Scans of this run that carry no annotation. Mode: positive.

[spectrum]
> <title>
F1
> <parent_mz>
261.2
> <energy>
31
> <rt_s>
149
"m/z","intensità"
"132.1","1000"
"86.2","300"
"244.1","274"
"243.1","64"

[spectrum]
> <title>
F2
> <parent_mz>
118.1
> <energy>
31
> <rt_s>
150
"m/z","intensità"
"72.2","1000"

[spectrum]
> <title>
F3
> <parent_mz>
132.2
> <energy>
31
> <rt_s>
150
"m/z","intensità"
"86.1","1000"

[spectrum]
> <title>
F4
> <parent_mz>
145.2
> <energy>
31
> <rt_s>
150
"m/z","intensità"
"85.1","1000"
"127.1","442"
"86.1","64"
"103.1","50"

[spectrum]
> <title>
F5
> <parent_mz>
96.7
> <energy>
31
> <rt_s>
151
"m/z","intensità"
"69.1","1000"
"79.1","660"
"55.3","406"
"68.2","136"
"67.0","51"

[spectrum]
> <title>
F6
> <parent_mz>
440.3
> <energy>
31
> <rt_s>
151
"m/z","intensità"
"223.1","1000"
"152.1","304"
"224.2","117"
"422.4","48"
"135.2","40"

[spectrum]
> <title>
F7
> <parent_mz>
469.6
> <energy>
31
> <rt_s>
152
"m/z","intensità"
"448.9","1000"
"457.6","316"
"189.1","134"
"402.4","97"
"443.0","68"
"446.2","61"
"286.2","59"
"416.3","49"

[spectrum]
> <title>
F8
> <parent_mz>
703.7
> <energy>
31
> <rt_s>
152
"m/z","intensità"
"552.0","1000"
"694.6","890"
"637.9","439"
"629.1","416"
"686.1","401"
"647.0","375"
"685.4","307"
"609.6","267"
"638.6","256"
"681.2","213"
"575.3","207"
"317.3","164"
"682.2","163"
"695.5","157"
"446.3","156"
"557.3","149"
"676.7","143"
"688.4","129"
"673.1","128"
"647.8","126"
"543.0","124"
"428.3","112"

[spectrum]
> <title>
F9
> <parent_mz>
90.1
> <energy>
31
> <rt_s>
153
"m/z","intensità"
"62.0","1000"
"72.1","827"
"60.7","192"
"61.3","111"
"57.8","80"
"73.2","42"

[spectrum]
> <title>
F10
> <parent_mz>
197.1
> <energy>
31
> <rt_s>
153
"m/z","intensità"
"179.0","1000"
"151.2","69"
"169.2","55"

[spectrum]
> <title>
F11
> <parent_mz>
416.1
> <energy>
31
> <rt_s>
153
"m/z","intensità"
"399.1","1000"
"343.1","41"

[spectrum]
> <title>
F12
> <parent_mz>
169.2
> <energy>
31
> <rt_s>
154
"m/z","intensità"
"151.1","1000"
"152.1","172"
"150.4","91"

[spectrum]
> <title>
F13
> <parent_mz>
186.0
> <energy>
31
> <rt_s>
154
"m/z","intensità"
"110.1","1000"
"167.1","286"
"111.1","82"

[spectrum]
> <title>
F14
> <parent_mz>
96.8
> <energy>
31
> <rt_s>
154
"m/z","intensità"
"69.2","1000"
"78.9","608"
"55.1","394"

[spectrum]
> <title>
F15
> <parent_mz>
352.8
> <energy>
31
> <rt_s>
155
"m/z","intensità"
"311.2","1000"
"294.1","394"
"335.3","233"
"214.0","205"
"215.0","152"
"310.5","151"
"216.0","130"
"202.1","123"
"162.2","123"
"123.1","104"
"282.3","86"
"334.1","85"
"333.0","79"
"312.1","73"
"307.7","62"
"308.4","60"
"234.0","60"
"324.6","55"
"309.3","54"
"204.1","54"
"317.7","41"

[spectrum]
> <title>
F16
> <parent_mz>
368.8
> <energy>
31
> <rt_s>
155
"m/z","intensità"
"185.1","1000"
"341.2","758"
"338.1","708"
"350.4","680"
"339.2","589"
"340.4","454"
"309.2","345"
"351.3","343"
"322.3","308"
"359.1","302"
"295.5","300"
"310.4","293"
"326.1","276"
"336.6","264"
"360.1","258"
"312.3","244"
"324.3","236"
"325.1","233"
"299.3","201"
"323.3","191"
"341.9","188"
"369.0","187"

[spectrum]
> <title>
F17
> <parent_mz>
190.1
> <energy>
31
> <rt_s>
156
"m/z","intensità"
"172.0","1000"
"190.1","233"
"173.0","92"
"144.1","87"

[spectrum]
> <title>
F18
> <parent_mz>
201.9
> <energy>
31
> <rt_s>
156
"m/z","intensità"
"143.1","1000"
"159.0","582"
"184.1","433"
"183.0","341"
"185.1","175"
"142.3","142"
"155.1","136"
"156.1","119"
"160.2","107"
"144.2","89"
"129.1","84"
"157.1","82"
"173.1","70"
"127.1","65"
"141.1","61"
"111.0","50"
"168.9","45"
"166.1","42"

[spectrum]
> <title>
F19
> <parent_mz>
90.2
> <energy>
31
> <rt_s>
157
"m/z","intensità"
"62.0","1000"
"72.1","897"
"61.2","143"
"73.1","49"

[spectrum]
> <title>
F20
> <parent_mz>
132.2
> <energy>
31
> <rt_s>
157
"m/z","intensità"
"86.1","1000"

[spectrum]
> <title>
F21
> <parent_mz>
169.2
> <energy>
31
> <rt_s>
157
"m/z","intensità"
"151.1","1000"
"150.2","236"
"152.1","42"

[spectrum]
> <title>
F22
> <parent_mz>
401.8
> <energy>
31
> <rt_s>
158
"m/z","intensità"
"384.1","1000"
"385.2","620"
"316.3","573"
"373.1","453"
"381.3","352"
"382.5","342"
"313.3","333"
"379.2","327"
"393.6","323"
"383.3","318"
"342.5","311"
"330.2","268"
"370.9","265"
"360.1","263"
"374.1","261"
"356.3","254"
"359.2","241"
"317.3","237"
"341.2","232"
"315.5","232"
"275.1","228"
"355.3","227"

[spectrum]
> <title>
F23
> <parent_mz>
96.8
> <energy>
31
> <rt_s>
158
"m/z","intensità"
"79.2","1000"
"69.1","890"
"55.2","137"
"96.9","133"
"67.2","108"
"80.1","68"

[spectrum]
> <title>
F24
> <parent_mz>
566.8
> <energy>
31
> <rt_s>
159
"m/z","intensità"
"511.6","1000"
"515.9","188"
"558.1","92"
"177.1","83"
"205.2","66"
"333.2","65"

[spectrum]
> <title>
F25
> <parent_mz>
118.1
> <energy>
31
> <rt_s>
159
"m/z","intensità"
"72.1","1000"

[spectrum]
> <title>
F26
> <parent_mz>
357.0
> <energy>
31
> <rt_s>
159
"m/z","intensità"
"340.1","1000"

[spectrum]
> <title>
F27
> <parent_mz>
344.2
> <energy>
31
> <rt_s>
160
"m/z","intensità"
"327.2","1000"

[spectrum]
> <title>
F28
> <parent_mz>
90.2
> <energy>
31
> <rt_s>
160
"m/z","intensità"
"72.1","1000"
"62.1","782"
"61.5","730"
"60.4","213"
"73.3","63"
"58.5","41"

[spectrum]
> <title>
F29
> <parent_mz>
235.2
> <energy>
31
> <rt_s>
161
"m/z","intensità"
"86.1","1000"
"87.2","45"

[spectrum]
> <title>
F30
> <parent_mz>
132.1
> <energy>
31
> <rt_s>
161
"m/z","intensità"
"86.1","1000"

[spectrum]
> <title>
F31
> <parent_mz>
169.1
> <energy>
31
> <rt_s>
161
"m/z","intensità"
"151.2","1000"
"150.2","258"

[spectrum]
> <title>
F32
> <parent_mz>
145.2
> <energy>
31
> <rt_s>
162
"m/z","intensità"
"85.1","1000"
"127.1","469"
"86.1","65"
"103.2","50"

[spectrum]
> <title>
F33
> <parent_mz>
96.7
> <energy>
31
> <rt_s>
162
"m/z","intensità"
"69.3","1000"
"79.1","503"
"55.0","403"
"66.4","220"
"67.1","183"
"68.3","167"

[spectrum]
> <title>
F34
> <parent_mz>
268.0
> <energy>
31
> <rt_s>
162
"m/z","intensità"
"211.1","1000"
"249.0","781"
"250.2","738"
"182.1","735"
"251.1","709"
"238.2","344"
"240.0","334"
"239.1","308"
"221.2","308"
"224.2","298"
"222.1","289"
"126.1","250"
"234.9","186"
"225.3","183"
"237.1","182"
"212.2","174"
"252.1","168"
"124.2","153"
"268.1","150"
"223.1","138"
"86.1","124"
"252.9","119"

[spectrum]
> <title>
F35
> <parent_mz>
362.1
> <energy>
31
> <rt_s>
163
"m/z","intensità"
"344.1","1000"

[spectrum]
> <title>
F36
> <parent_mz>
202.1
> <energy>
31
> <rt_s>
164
"m/z","intensità"
"156.1","1000"
"155.1","248"
"185.1","91"
"157.1","55"

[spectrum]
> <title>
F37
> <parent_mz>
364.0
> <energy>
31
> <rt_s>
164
"m/z","intensità"
"346.1","1000"
"345.1","526"

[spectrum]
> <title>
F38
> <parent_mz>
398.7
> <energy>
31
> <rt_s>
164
"m/z","intensità"
"380.2","1000"
"246.0","592"
"352.2","528"
"379.4","513"
"353.4","347"
"356.4","333"
"341.3","330"
"328.1","293"
"263.9","293"
"313.2","290"
"369.4","286"
"199.4","284"
"182.4","253"
"263.3","224"
"286.2","216"
"290.3","208"
"355.2","206"
"370.7","201"
"315.5","196"
"207.9","195"
"240.0","193"
"388.3","189"

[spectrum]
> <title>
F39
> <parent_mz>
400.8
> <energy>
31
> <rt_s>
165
"m/z","intensità"
"200.0","1000"
"202.1","635"
"201.0","296"
"154.1","155"
"156.2","55"
"383.3","50"

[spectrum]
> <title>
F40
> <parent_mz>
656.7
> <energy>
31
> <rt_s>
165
"m/z","intensità"
"644.8","1000"
"595.5","203"
"647.5","163"
"623.4","132"
"643.2","73"
"591.0","69"
"245.0","55"
"638.8","45"
"546.2","43"
"563.1","41"

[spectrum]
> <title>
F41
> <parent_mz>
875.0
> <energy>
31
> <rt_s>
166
"m/z","intensità"
"823.2","1000"
"863.4","475"
"836.4","384"
"793.5","321"
"830.4","282"
"853.3","194"
"664.5","191"
"829.3","187"
"755.5","157"
"794.2","154"
"817.1","152"
"862.7","152"
"720.6","151"
"789.2","145"
"674.3","144"
"663.8","129"
"824.1","122"
"691.3","108"
"818.0","105"
"825.0","103"
"721.6","100"
"831.2","97"

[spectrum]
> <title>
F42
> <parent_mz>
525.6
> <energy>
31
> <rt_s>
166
"m/z","intensità"
"483.9","1000"
"511.7","731"
"514.9","295"
"245.1","229"
"515.9","176"
"476.7","157"
"217.1","88"
"427.4","87"
"416.2","70"
"504.7","60"
"319.3","55"
"500.2","52"
"181.1","40"

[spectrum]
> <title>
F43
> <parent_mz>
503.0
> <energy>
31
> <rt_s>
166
"m/z","intensità"
"447.4","1000"
"451.7","850"
"177.1","268"
"205.1","246"
"333.1","154"
"484.1","68"
"494.1","67"
"206.0","60"
"452.7","42"

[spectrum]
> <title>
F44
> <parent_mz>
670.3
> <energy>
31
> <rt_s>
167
"m/z","intensità"
"596.4","1000"
"559.6","297"
"590.3","258"
"595.7","243"
"602.0","225"
"658.3","212"
"624.5","162"
"536.1","147"
"333.2","89"
"661.0","87"
"553.3","81"
"650.1","79"
"592.7","76"
"205.1","60"
"659.0","59"
"654.8","56"
"652.5","51"
"656.5","47"
"651.3","41"

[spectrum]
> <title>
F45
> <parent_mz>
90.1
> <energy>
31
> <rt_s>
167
"m/z","intensità"
"72.1","1000"
"62.0","650"
"61.3","504"
"73.2","64"

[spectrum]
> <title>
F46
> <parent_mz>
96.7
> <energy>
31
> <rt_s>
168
"m/z","intensità"
"69.2","1000"
"79.0","900"
"55.0","296"
"68.1","188"

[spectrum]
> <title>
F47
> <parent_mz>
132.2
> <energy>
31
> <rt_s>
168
"m/z","intensità"
"86.2","1000"

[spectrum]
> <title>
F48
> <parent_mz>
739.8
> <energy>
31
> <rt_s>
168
"m/z","intensità"
"644.7","1000"
"674.3","843"
"681.5","429"
"664.1","284"
"670.0","262"
"687.4","248"
"263.0","227"
"235.2","163"
"682.4","130"
"699.1","111"
"720.8","106"
"675.4","103"
"669.4","102"
"560.1","87"
"569.3","73"
"646.0","64"
"705.3","63"
"726.6","61"
"578.2","58"
"728.2","56"
"693.3","55"
"694.6","54"

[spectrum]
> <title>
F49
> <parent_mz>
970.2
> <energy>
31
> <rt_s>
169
"m/z","intensità"
"944.0","1000"
"929.7","907"
"940.8","551"
"957.8","537"
"959.3","467"
"926.0","456"
"944.7","398"
"943.3","377"
"939.9","354"
"926.6","305"
"896.7","282"
"936.8","254"
"947.0","250"
"947.7","248"
"917.3","211"
"906.7","188"
"930.8","182"
"916.6","174"
"934.3","170"
"922.4","164"
"903.1","163"
"937.8","162"

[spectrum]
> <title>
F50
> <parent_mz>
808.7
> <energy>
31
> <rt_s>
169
"m/z","intensità"
"787.0","1000"
"783.9","354"
"795.0","312"
"797.8","259"
"775.0","214"
"789.3","208"
"786.1","181"
"764.5","180"
"776.4","178"
"790.2","174"
"771.9","163"
"777.7","152"
"796.7","151"
"781.8","132"
"782.9","129"
"677.6","114"
"799.9","114"
"780.9","113"
"623.8","110"
"784.7","103"
"630.7","100"
"779.7","93"

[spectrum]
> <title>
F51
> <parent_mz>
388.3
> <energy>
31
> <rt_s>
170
"m/z","intensità"
"371.2","1000"

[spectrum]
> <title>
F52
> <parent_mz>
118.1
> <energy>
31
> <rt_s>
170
"m/z","intensità"
"72.1","1000"

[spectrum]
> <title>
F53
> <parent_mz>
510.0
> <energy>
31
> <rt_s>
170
"m/z","intensità"
"454.4","1000"
"458.8","917"
"177.1","243"
"205.1","229"
"333.1","156"
"501.1","99"
"449.4","83"
"493.3","73"
"350.3","41"

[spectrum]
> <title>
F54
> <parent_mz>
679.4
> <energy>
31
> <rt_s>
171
"m/z","intensità"
"605.5","1000"
"568.7","267"
"667.6","225"
"606.6","147"
"611.5","138"
"599.4","135"
"633.7","124"
"550.2","65"
"604.8","56"
"333.1","53"
"600.2","52"
"562.6","42"
"205.2","41"

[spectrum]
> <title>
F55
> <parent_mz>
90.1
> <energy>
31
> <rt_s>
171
"m/z","intensità"
"62.0","1000"
"72.1","822"
"61.2","479"
"90.0","53"

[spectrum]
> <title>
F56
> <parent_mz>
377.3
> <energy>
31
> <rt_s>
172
"m/z","intensità"
"243.1","1000"
"359.2","123"
"244.2","121"

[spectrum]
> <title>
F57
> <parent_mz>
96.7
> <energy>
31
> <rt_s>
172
"m/z","intensità"
"69.1","1000"
"79.2","450"
"55.0","170"
"67.1","103"
"53.2","68"

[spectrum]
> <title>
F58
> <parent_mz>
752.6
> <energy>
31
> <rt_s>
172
"m/z","intensità"
"739.5","1000"
"728.5","472"
"738.8","471"
"733.5","452"
"741.1","434"
"669.9","422"
"730.1","367"
"726.5","360"
"734.5","360"
"735.3","330"
"736.2","311"
"641.1","271"
"743.1","256"
"677.9","238"
"606.0","236"
"703.5","235"
"592.6","211"
"705.4","210"
"700.1","209"
"699.4","208"
"430.9","202"
"731.8","194"

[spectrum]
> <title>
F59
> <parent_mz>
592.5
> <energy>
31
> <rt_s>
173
"m/z","intensità"
"559.4","1000"
"583.4","299"
"579.3","287"
"245.1","178"
"531.3","137"
"563.3","94"
"526.8","81"
"483.9","80"
"217.1","66"
"553.4","57"
"572.6","57"
"574.6","51"
"546.2","50"
"528.0","48"
"416.1","47"
"359.2","45"

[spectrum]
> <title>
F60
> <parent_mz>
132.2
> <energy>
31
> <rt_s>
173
"m/z","intensità"
"86.1","1000"

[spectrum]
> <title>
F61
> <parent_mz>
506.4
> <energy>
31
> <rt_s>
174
"m/z","intensità"
"450.9","1000"
"455.3","702"
"205.1","276"
"177.2","235"
"497.6","150"
"333.2","122"
"456.0","107"
"488.5","49"
"446.2","42"

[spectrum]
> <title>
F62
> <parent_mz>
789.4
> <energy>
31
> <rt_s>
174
"m/z","intensità"
"777.5","1000"
"708.5","497"
"778.4","461"
"751.0","390"
"691.2","304"
"744.9","290"
"707.8","267"
"674.2","265"
"702.0","257"
"673.3","221"
"563.2","214"
"744.0","201"
"536.1","196"
"745.7","170"
"527.1","162"
"725.1","158"
"771.4","142"
"752.2","133"
"754.6","130"
"592.5","129"
"535.2","123"
"760.7","115"

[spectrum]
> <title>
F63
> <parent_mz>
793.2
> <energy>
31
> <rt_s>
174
"m/z","intensità"
"645.1","1000"
"755.4","980"
"739.7","831"
"377.3","577"
"644.4","534"
"756.3","394"
"735.5","356"
"740.5","345"
"736.6","291"
"781.5","280"
"476.2","255"
"687.2","250"
"768.2","245"
"682.0","244"
"681.3","223"
"448.3","208"
"663.7","191"
"547.3","189"
"780.1","184"
"431.2","172"
"530.1","146"
"775.3","131"

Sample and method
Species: Rattus norvegicus
Mass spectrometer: Thermo Q Exactive Orbitrap
Method: positive mode, reversed phase C18-PFP
Material: brain tissue
Sample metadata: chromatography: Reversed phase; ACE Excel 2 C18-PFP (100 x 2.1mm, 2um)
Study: Cocaine administration and withdrawal
